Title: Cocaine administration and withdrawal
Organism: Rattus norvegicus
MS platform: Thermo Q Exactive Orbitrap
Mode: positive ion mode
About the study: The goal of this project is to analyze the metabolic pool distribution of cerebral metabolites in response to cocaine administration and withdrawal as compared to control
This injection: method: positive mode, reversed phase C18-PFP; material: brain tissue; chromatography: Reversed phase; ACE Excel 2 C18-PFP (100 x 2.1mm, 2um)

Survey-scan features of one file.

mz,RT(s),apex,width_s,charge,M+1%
892.8,177,7.0e4,5,-,-
610.1,177,6.6e4,5,-,-
605.1,177,6.6e4,3,-,-
597.1,177,6.6e4,2,-,-
653.7,177,6.5e4,3,-,-
879.2,177,6.4e4,5,-,-
526.6,177,5.6e4,2,-,-
714.4,177,5.5e4,4,-,-
930.5,177,5.0e4,5,-,-
762.6,177,4.6e4,4,-,-
615.9,177,4.4e4,8,-,-
791.8,177,3.8e4,6,-,-
696.6,177,3.6e4,6,-,-
612.4,178,1.4e5,3,-,-
806.3,178,8.4e4,4,-,-
664.2,178,8.2e4,4,-,-
602.6,178,7.3e4,7,-,-
713.3,178,6.9e4,2,-,-
767.4,178,6.1e4,4,-,-
470.8,178,5.6e4,3,-,-
594.7,178,4.7e4,2,-,-
640.5,178,4.6e4,7,-,-
210.1,178,4.1e4,12,-,-
902.2,178,4.0e4,5,-,-
921.5,178,3.8e4,5,-,-
617.9,178,3.8e4,2,1,43
805.3,178,3.7e4,5,-,-
738.4,178,3.7e4,4,-,-
757.1,178,3.1e4,2,-,-
816.4,178,1.4e5,2,-,-
613.0,178,1.3e5,4,1,57
977.1,178,8.6e4,2,-,-
511.1,178,7.5e4,2,-,-
733.0,178,7.3e4,4,-,-
798.0,178,6.1e4,2,-,-
969.4,178,6.0e4,4,-,-
659.2,178,5.8e4,2,-,-
341.4,178,5.7e4,3,-,-
832.3,178,5.5e4,7,-,-
755.0,178,5.3e4,5,-,-
